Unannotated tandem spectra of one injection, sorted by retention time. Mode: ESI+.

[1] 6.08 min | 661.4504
1. 130.9602 6
2. 133.0876 10
3. 193.0473 7
4. 197.0258 6
5. 238.9877 4
6. 260.8657 4
7. 275.9567 6
8. 294.8970 5
9. 358.9976 6
10. 393.0235 8
11. 408.8639 5
12. 448.0671 5
13. 450.8330 5
14. 457.0258 4
15. 467.1871 4
16. 472.0189 5
17. 519.1810 5
18. 521.5163 5
19. 527.2254 5
20. 540.9872 4
21. 541.3641 5
22. 550.9480 6
23. 552.2585 5
24. 592.1732 4
25. 593.0035 8
26. 599.4750 4
27. 613.0225 5
28. 618.9996 9
29. 620.5771 8
30. 655.4348 7
31. 658.3269 5
32. 661.4569 100

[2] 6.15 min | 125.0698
1. 84.0601 13
2. 84.9359 24
3. 84.9589 100
4. 123.1127 14

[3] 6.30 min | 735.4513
1. 162.9961 4
2. 168.0756 4
3. 169.0844 4
4. 184.0508 5
5. 184.0749 11
6. 203.1249 5
7. 204.0830 4
8. 207.1014 6
9. 209.1194 5
10. 215.0200 5
11. 257.1589 6
12. 270.9626 5
13. 284.1548 5
14. 306.1780 4
15. 308.0344 6
16. 315.0117 4
17. 393.0649 4
18. 399.1291 5
19. 400.0497 6
20. 405.1658 4
21. 509.1635 4
22. 525.8699 6
23. 539.1379 4
24. 561.7126 4
25. 573.3576 8
26. 626.9591 6
27. 631.5487 5
28. 675.5033 5
29. 688.1269 6
30. 689.4464 4
31. 716.3693 4
32. 722.5370 5
33. 731.4980 8
34. 732.3141 4
35. 732.4938 6
36. 735.4506 100

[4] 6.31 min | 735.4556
1. 134.9979 7
2. 184.0762 10
3. 194.0840 10
4. 198.0603 6
5. 207.1373 6
6. 220.9334 6
7. 222.0752 6
8. 226.1187 5
9. 248.0453 7
10. 300.8030 6
11. 308.2676 8
12. 350.7982 5
13. 385.9373 10
14. 405.0912 6
15. 425.1687 7
16. 443.0377 10
17. 448.9343 8
18. 506.1270 6
19. 507.3801 8
20. 524.0767 6
21. 528.9866 6
22. 538.9102 6
23. 542.7741 7
24. 550.9194 7
25. 591.2518 6
26. 605.0255 9
27. 664.8677 9
28. 677.4103 6
29. 689.4543 11
30. 690.4390 10
31. 701.4662 6
32. 731.4900 7
33. 732.5283 11
34. 733.5402 6
35. 733.6355 6
36. 735.4515 100

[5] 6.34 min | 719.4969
1. 173.9836 6
2. 184.0789 11
3. 197.1423 8
4. 222.9070 7
5. 307.2773 5
6. 317.3459 10
7. 336.9307 6
8. 389.2455 10
9. 449.2081 7
10. 459.5227 6
11. 464.0265 6
12. 469.3057 5
13. 489.1311 8
14. 493.8354 6
15. 532.0220 8
16. 578.4999 7
17. 579.4785 5
18. 584.8461 6
19. 588.0196 5
20. 603.5388 8
21. 621.4451 8
22. 625.8859 5
23. 628.8063 6
24. 629.8845 11
25. 633.1160 5
26. 644.9064 6
27. 648.9319 5
28. 658.8661 5
29. 676.9523 5
30. 695.3021 8
31. 704.4108 5
32. 716.0074 7
33. 719.4939 100

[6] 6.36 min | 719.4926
1. 184.0693 4
2. 187.0382 4
3. 194.9715 4
4. 195.1332 3
5. 226.9650 6
6. 245.1546 4
7. 291.1767 4
8. 306.2882 5
9. 326.8251 4
10. 355.9402 6
11. 408.8114 4
12. 436.9483 4
13. 458.8438 5
14. 459.8548 4
15. 488.8724 4
16. 537.1974 4
17. 601.9825 6
18. 622.8367 6
19. 637.3688 4
20. 640.6596 4
21. 641.4886 4
22. 649.9920 4
23. 656.0647 4
24. 658.0085 5
25. 658.2219 6
26. 677.4240 6
27. 703.8204 7
28. 706.0807 4
29. 716.7986 5
30. 719.4964 100

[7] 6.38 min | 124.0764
1. 83.0626 100
2. 84.0525 33
3. 108.0640 38
4. 115.9695 34

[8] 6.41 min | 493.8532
1. 81.0320 52
2. 85.1011 45
3. 115.0757 52
4. 117.0867 100
5. 123.1147 59
6. 175.1371 66
7. 183.0615 48
8. 186.1208 68
9. 198.9357 73
10. 207.1184 39
11. 208.8942 48
12. 213.9755 61
13. 247.0568 43
14. 258.9026 43
15. 282.1714 48
16. 301.8492 50
17. 311.2598 61
18. 315.2071 70
19. 396.8430 64
20. 409.0620 48
21. 426.9511 36
22. 449.1852 48
23. 457.2050 39
24. 466.3062 45
25. 491.2912 43

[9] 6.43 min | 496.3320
1. 137.1082 11
2. 144.0662 5
3. 165.0477 8
4. 174.0083 6
5. 175.1337 13
6. 186.1270 11
7. 203.1278 7
8. 214.9082 6
9. 242.1333 6
10. 249.0997 7
11. 256.9907 6
12. 265.1039 6
13. 273.1843 11
14. 292.2223 7
15. 292.9084 5
16. 297.1480 6
17. 301.1924 7
18. 313.2686 18
19. 314.2756 5
20. 322.3611 7
21. 324.3329 6
22. 331.1994 9
23. 331.9979 6
24. 354.3069 7
25. 364.9568 6
26. 366.9102 7
27. 377.2758 7
28. 401.2674 7
29. 433.1263 6
30. 437.1395 7
31. 447.7101 6
32. 454.9629 5
33. 476.3481 6
34. 477.2202 8
35. 496.3344 100

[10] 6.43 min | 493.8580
1. 101.0703 25
2. 115.0737 24
3. 117.0897 100
4. 123.0774 23
5. 136.9254 28
6. 163.0023 16
7. 176.1351 26
8. 239.1452 16
9. 281.1215 18
10. 288.9195 20
11. 313.2748 22
12. 322.9955 19
13. 331.2076 41
14. 365.0592 16
15. 371.2390 27
16. 405.3490 25
17. 409.0511 15
18. 429.9543 16
19. 434.2185 28
20. 434.4687 21
21. 436.1356 16
22. 454.0289 36
23. 492.2216 18

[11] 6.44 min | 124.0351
1. 84.0447 90
2. 107.0588 90
3. 113.0438 100

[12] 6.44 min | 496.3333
1. 87.9797 6
2. 90.9769 6
3. 117.0922 16
4. 118.0951 7
5. 125.0346 15
6. 140.0662 9
7. 155.0043 12
8. 157.1079 9
9. 161.0091 6
10. 178.9005 7
11. 186.1242 6
12. 189.0106 6
13. 202.0984 7
14. 215.1429 12
15. 226.9570 12
16. 227.9941 7
17. 239.2352 6
18. 257.0644 7
19. 263.0622 8
20. 303.7170 6
21. 311.2555 8
22. 313.2620 8
23. 327.2910 7
24. 337.1139 7
25. 338.0832 7
26. 338.9643 8
27. 347.1789 6
28. 353.3022 7
29. 357.1748 9
30. 398.1463 6
31. 414.9216 8
32. 480.2790 8
33. 489.7726 8
34. 489.9416 8
35. 494.3647 7
36. 496.3315 100

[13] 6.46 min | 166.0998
1. 84.0438 4
2. 84.9600 3
3. 102.9745 4
4. 109.0062 7
5. 122.0287 4
6. 124.0855 47
7. 125.0837 9
8. 125.9852 8
9. 140.0793 4
10. 142.9685 3
11. 143.9979 3
12. 150.0690 5
13. 166.1000 100

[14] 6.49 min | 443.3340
1. 133.0565 9
2. 156.1170 8
3. 169.0263 6
4. 245.9573 12
5. 281.0919 9
6. 285.1971 6
7. 312.9208 6
8. 318.9097 5
9. 327.1894 9
10. 361.0322 7
11. 385.1699 7
12. 392.2921 8
13. 425.2552 7
14. 443.3340 100

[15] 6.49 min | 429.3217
1. 83.0494 3
2. 127.0766 5
3. 131.0391 3
4. 132.0803 4
5. 155.0022 5
6. 163.0396 6
7. 168.0407 6
8. 222.1413 3
9. 253.1133 5
10. 255.0442 3
11. 271.1524 4
12. 283.2417 4
13. 302.1555 5
14. 325.0248 3
15. 360.2213 4
16. 367.2655 4
17. 387.2942 3
18. 403.0150 4
19. 419.7994 3
20. 427.3051 3
21. 429.3225 100

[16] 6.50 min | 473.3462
1. 111.1172 7
2. 117.0889 7
3. 123.0378 10
4. 187.0913 5
5. 233.1682 7
6. 235.1990 5
7. 296.9943 7
8. 305.9592 6
9. 311.0756 6
10. 315.1822 12
11. 343.0597 8
12. 369.1657 5
13. 406.0367 5
14. 407.0502 6
15. 409.1601 5
16. 452.9863 9
17. 466.3451 5
18. 467.2334 6
19. 473.3463 100

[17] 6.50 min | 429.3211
1. 100.9863 4
2. 153.1300 4
3. 170.0268 4
4. 173.0096 3
5. 209.1869 4
6. 220.9235 4
7. 226.9553 6
8. 282.9085 5
9. 293.1661 6
10. 403.9503 4
11. 409.1023 4
12. 413.2830 4
13. 426.3510 3
14. 427.2663 3
15. 429.3185 100

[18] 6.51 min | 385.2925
1. 83.0472 5
2. 97.0755 6
3. 116.9965 6
4. 157.0852 3
5. 203.0189 8
6. 216.9319 6
7. 229.0434 4
8. 237.9351 4
9. 273.9233 4
10. 280.1853 5
11. 318.1665 5
12. 334.6565 5
13. 340.9179 5
14. 341.1758 6
15. 349.3448 4
16. 357.3432 6
17. 368.2819 7
18. 385.2971 100

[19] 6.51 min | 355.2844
1. 95.0130 7
2. 126.0244 8
3. 128.0990 6
4. 129.0722 9
5. 150.9396 8
6. 169.1044 9
7. 178.0676 6
8. 184.9897 6
9. 197.0980 6
10. 230.1382 6
11. 231.0586 8
12. 265.1291 5
13. 277.9513 6
14. 288.9098 6
15. 297.2480 10
16. 308.9578 13
17. 313.2939 6
18. 318.1404 10
19. 327.0099 11
20. 329.2746 6
21. 331.3110 14
22. 332.3268 7
23. 353.2705 6
24. 355.2810 100

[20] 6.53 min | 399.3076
1. 74.9318 4
2. 85.0286 3
3. 180.0066 4
4. 196.0723 6
5. 219.1339 6
6. 254.9495 5
7. 262.9319 4
8. 284.2642 4
9. 291.2746 3
10. 296.2717 3
11. 309.1296 4
12. 324.0043 3
13. 336.0347 4
14. 356.9910 4
15. 365.9955 5
16. 379.2501 5
17. 397.2904 5
18. 397.3245 5
19. 399.3120 100

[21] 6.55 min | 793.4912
1. 177.1184 8
2. 182.9936 7
3. 184.0767 15
4. 198.9670 10
5. 220.0243 8
6. 223.0972 6
7. 226.1182 7
8. 234.9171 7
9. 277.1862 6
10. 288.9116 7
11. 294.0119 9
12. 307.1570 6
13. 350.9980 6
14. 399.0137 6
15. 433.2487 6
16. 463.8297 6
17. 466.9649 8
18. 503.2469 7
19. 522.1296 8
20. 536.5395 7
21. 543.3698 6
22. 583.8331 6
23. 662.9951 6
24. 672.7937 7
25. 702.4799 6
26. 717.9437 6
27. 740.0278 7
28. 741.0308 7
29. 747.5035 8
30. 748.4658 6
31. 748.5073 9
32. 750.8846 9
33. 789.5369 11
34. 790.5593 6
35. 790.6017 9
36. 793.4897 100

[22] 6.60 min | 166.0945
1. 80.0497 5
2. 84.9576 10
3. 107.0678 17
4. 124.0874 41
5. 125.0676 6
6. 125.0929 9
7. 142.9789 3
8. 148.0928 6
9. 151.0068 4
10. 153.0251 7
11. 162.0052 11
12. 166.0975 100

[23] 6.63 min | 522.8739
1. 106.0471 31
2. 117.0816 24
3. 117.0954 38
4. 129.0979 21
5. 138.0920 21
6. 159.0794 25
7. 184.0791 23
8. 204.9619 27
9. 215.0603 23
10. 244.1643 36
11. 249.1124 21
12. 256.8327 40
13. 291.9858 20
14. 315.9438 19
15. 326.8930 19
16. 339.3052 36
17. 340.2898 26
18. 341.3097 100
19. 409.2751 23
20. 421.0874 20
21. 421.2786 26
22. 428.2910 20
23. 429.2925 30
24. 436.8870 19
25. 445.2531 20
26. 445.3348 21
27. 446.3180 25
28. 462.1693 30
29. 466.3862 42
30. 483.9904 19
31. 489.5370 25
32. 501.2786 21
33. 505.2928 20
34. 508.3055 29
35. 509.4009 42

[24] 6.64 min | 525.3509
1. 88.0379 7
2. 106.0486 12
3. 117.0918 10
4. 133.0860 14
5. 161.1045 7
6. 175.1340 13
7. 186.1100 7
8. 186.1265 15
9. 215.0517 7
10. 244.2147 7
11. 245.1716 7
12. 260.0591 7
13. 273.6939 9
14. 292.9094 7
15. 318.6695 6
16. 319.9349 6
17. 327.2010 15
18. 331.2158 6
19. 339.2875 16
20. 341.3059 37
21. 356.2951 12
22. 361.2567 6
23. 389.2475 12
24. 395.9906 6
25. 421.2762 18
26. 485.5155 8
27. 506.2854 7
28. 507.8364 7
29. 508.2945 9
30. 509.4058 28
31. 510.4011 9
32. 512.3074 10
33. 522.0226 7
34. 522.3510 7
35. 522.5836 7
36. 525.3530 100

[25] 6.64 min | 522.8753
1. 81.0288 21
2. 97.0985 17
3. 107.0533 20
4. 117.0922 100
5. 135.0105 17
6. 179.0001 24
7. 184.1760 19
8. 205.9807 13
9. 217.0903 22
10. 228.0291 17
11. 244.1756 29
12. 249.0796 21
13. 262.1938 28
14. 280.8884 17
15. 297.0396 25
16. 303.0080 24
17. 309.0631 14
18. 337.0972 25
19. 338.1184 30
20. 339.3061 22
21. 340.2514 28
22. 341.2819 23
23. 341.3042 34
24. 342.3134 15
25. 375.1513 24
26. 380.0720 23
27. 393.2201 16
28. 402.9735 14
29. 413.4972 32
30. 419.2484 16
31. 425.3814 20
32. 428.9788 13
33. 439.2919 24
34. 509.4268 18
35. 514.3811 29
36. 520.2599 40

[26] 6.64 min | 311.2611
1. 97.1027 62
2. 105.0725 43
3. 106.9530 30
4. 121.1016 45
5. 163.1420 77
6. 168.0367 34
7. 173.0847 42
8. 179.0872 62
9. 197.1237 36
10. 199.0726 57
11. 244.0579 53
12. 259.2101 34
13. 270.2791 100
14. 275.1634 34
15. 301.6706 74
16. 306.1679 30
17. 309.0612 60
18. 309.2187 42
19. 309.3333 47

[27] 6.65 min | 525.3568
1. 76.9697 5
2. 87.9777 6
3. 88.0372 6
4. 106.0495 15
5. 117.0887 7
6. 133.0720 5
7. 142.0246 6
8. 157.1042 6
9. 162.0818 6
10. 174.0792 6
11. 175.1317 8
12. 177.1123 10
13. 186.1301 9
14. 215.1522 5
15. 233.1802 9
16. 247.2342 5
17. 260.0385 5
18. 267.2797 5
19. 287.0021 9
20. 327.2045 10
21. 341.3100 19
22. 342.3057 10
23. 343.3118 5
24. 371.2483 7
25. 381.0898 6
26. 421.2872 8
27. 429.7602 6
28. 442.9168 5
29. 444.5063 6
30. 464.7731 6
31. 500.2204 5
32. 507.3051 6
33. 509.4053 17
34. 510.4113 12
35. 523.3257 6
36. 525.3546 100

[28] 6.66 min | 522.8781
1. 80.9484 28
2. 117.0894 54
3. 123.1187 32
4. 168.7997 24
5. 177.1177 24
6. 186.1303 34
7. 206.0050 30
8. 215.1566 42
9. 216.9230 35
10. 221.0575 43
11. 233.1785 35
12. 234.1555 27
13. 244.1692 34
14. 246.1145 27
15. 250.0247 23
16. 256.9327 22
17. 260.0553 29
18. 267.2772 24
19. 275.0655 35
20. 290.1597 32
21. 297.9315 23
22. 309.1938 30
23. 310.1932 52
24. 315.9067 25
25. 327.2092 33
26. 341.2620 42
27. 341.3116 100
28. 343.1313 43
29. 370.9219 33
30. 372.3226 38
31. 432.1606 29
32. 441.5167 29
33. 447.3034 37
34. 473.3848 35
35. 508.2983 29
36. 509.4131 47

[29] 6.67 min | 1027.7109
1. 120.0819 8
2. 132.9864 12
3. 150.9741 9
4. 158.9989 8
5. 229.0705 6
6. 241.0358 7
7. 265.2778 11
8. 365.1084 9
9. 445.9517 6
10. 463.2155 6
11. 486.1302 7
12. 516.7982 6
13. 526.1008 6
14. 548.3036 7
15. 550.1718 7
16. 698.9741 6
17. 719.4417 6
18. 723.0612 12
19. 724.5552 9
20. 788.0994 8
21. 802.8399 9
22. 848.1203 9
23. 849.1947 7
24. 862.9219 9
25. 886.0963 6
26. 899.3657 8
27. 944.3923 7
28. 951.5825 6
29. 956.0897 6
30. 956.7730 6
31. 968.6978 7
32. 974.9810 8
33. 987.9961 6
34. 1023.8002 8
35. 1024.7480 6
36. 1027.7186 100

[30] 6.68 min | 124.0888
1. 79.0522 1
2. 84.0429 2
3. 84.9639 1
4. 114.9624 1
5. 116.9713 1
6. 124.0874 100

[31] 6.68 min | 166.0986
1. 82.0273 8
2. 83.0594 5
3. 84.9618 13
4. 107.9658 11
5. 108.0050 6
6. 123.0879 6
7. 124.0863 56
8. 125.0896 11
9. 138.9927 6
10. 143.9953 5
11. 150.0682 7
12. 151.0148 7
13. 166.0992 100

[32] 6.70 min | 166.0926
1. 84.9595 24
2. 85.0368 4
3. 105.0319 5
4. 107.0508 7
5. 120.0814 5
6. 124.0869 100
7. 125.0703 9
8. 125.0887 8
9. 143.9959 5

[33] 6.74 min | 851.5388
1. 85.0622 4
2. 175.0443 3
3. 184.0774 4
4. 189.0761 4
5. 204.1384 5
6. 213.0887 4
7. 214.0443 5
8. 232.9165 4
9. 257.9443 6
10. 282.9973 5
11. 304.1292 3
12. 401.3109 5
13. 406.8909 3
14. 414.2633 3
15. 467.0833 4
16. 509.1562 3
17. 541.1012 4
18. 553.2996 4
19. 555.9441 4
20. 559.0304 3
21. 575.3358 5
22. 588.2509 4
23. 616.8008 4
24. 651.3217 3
25. 661.6747 4
26. 758.6115 8
27. 796.6385 4
28. 805.5227 6
29. 806.5442 4
30. 807.4050 4
31. 807.9699 4
32. 819.5236 3
33. 832.9975 4
34. 847.5721 15
35. 848.5712 6
36. 851.5423 100

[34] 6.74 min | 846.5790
1. 80.9813 10
2. 87.0431 37
3. 140.0681 24
4. 167.1509 14
5. 171.1190 14
6. 191.0342 14
7. 196.9756 11
8. 203.1253 13
9. 221.0027 11
10. 223.1695 14
11. 232.9105 14
12. 268.0651 15
13. 319.2099 11
14. 326.9191 13
15. 347.1686 16
16. 363.2485 13
17. 377.1334 11
18. 389.0983 13
19. 393.0183 14
20. 455.3890 11
21. 457.2814 14
22. 486.2560 11
23. 515.9197 15
24. 527.3611 10
25. 537.1971 11
26. 548.1741 16
27. 605.8342 11
28. 661.4510 11
29. 671.1951 13
30. 677.8450 12
31. 767.4411 11
32. 805.5504 13
33. 827.4910 13
34. 831.5705 11
35. 843.4659 12
36. 846.5844 100

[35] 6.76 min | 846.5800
1. 87.0447 74
2. 146.0851 13
3. 169.0312 9
4. 202.0313 11
5. 203.1260 13
6. 223.1027 23
7. 233.1893 21
8. 244.8703 12
9. 255.1542 12
10. 259.0939 12
11. 293.1828 11
12. 302.3049 11
13. 339.1833 12
14. 371.1043 11
15. 379.2669 11
16. 398.9870 11
17. 416.1917 15
18. 427.2772 11
19. 448.1842 18
20. 461.2090 11
21. 480.7604 11
22. 484.9536 11
23. 502.8173 10
24. 530.7079 9
25. 578.5213 11
26. 695.4191 16
27. 733.7913 10
28. 803.0186 14
29. 805.5336 16
30. 806.5303 25
31. 828.7741 11
32. 830.9220 11
33. 842.4409 12
34. 843.1288 18
35. 843.4942 10
36. 846.5906 100

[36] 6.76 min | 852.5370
1. 124.9928 11
2. 158.9628 7
3. 184.0600 7
4. 200.9943 7
5. 247.9563 7
6. 255.0624 7
7. 297.0804 7
8. 326.8769 12
9. 365.9935 6
10. 389.2334 9
11. 412.8683 14
12. 429.1929 6
13. 432.2343 7
14. 437.9404 6
15. 475.1981 6
16. 478.7755 11
17. 523.9883 7
18. 589.5350 7
19. 606.9498 7
20. 710.3060 8
21. 726.0380 7
22. 747.4991 6
23. 757.2745 7
24. 760.5322 11
25. 799.6163 9
26. 805.5352 20
27. 806.5314 13
28. 807.5065 8
29. 812.5712 9
30. 812.8433 8
31. 848.6423 7
32. 849.5782 6
33. 850.2139 7
34. 852.5449 100

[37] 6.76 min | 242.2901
1. 90.9767 6
2. 95.0748 6
3. 97.0661 10
4. 105.0381 6
5. 174.9992 7
6. 184.9788 6
7. 188.0944 6
8. 198.9660 8
9. 198.9909 10
10. 218.0480 7
11. 223.0950 5
12. 242.2861 100

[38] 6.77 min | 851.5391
1. 140.0696 4
2. 168.0794 5
3. 226.0206 5
4. 233.1762 5
5. 235.9549 5
6. 239.9977 5
7. 264.9244 4
8. 279.9927 4
9. 297.2181 4
10. 337.0982 4
11. 343.1543 5
12. 385.8917 4
13. 415.2318 5
14. 425.1264 4
15. 426.2266 6
16. 537.1680 4
17. 542.8959 4
18. 549.8022 6
19. 598.9455 4
20. 625.0555 4
21. 633.9395 4
22. 643.6020 5
23. 672.0339 4
24. 702.4563 4
25. 729.8785 5
26. 759.5590 4
27. 805.5192 10
28. 806.5553 9
29. 830.0619 5
30. 831.6045 4
31. 847.5995 12
32. 848.4833 5
33. 848.5566 12
34. 849.5570 9
35. 849.7892 7
36. 851.5441 100

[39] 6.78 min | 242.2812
1. 123.0805 67
2. 125.0328 78
3. 139.1176 100
4. 160.9912 63
5. 174.9958 67

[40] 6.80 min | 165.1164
1. 85.0215 7
2. 118.0867 6
3. 124.0883 100
4. 124.8637 5
5. 125.0517 5
6. 125.0705 10
7. 125.0926 15
8. 125.9847 5
9. 135.0915 4
10. 135.1052 7
11. 140.0392 8
12. 148.0874 14
13. 165.1166 21

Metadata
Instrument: impact
This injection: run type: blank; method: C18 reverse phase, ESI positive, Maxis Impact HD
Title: Malawi Legume Study
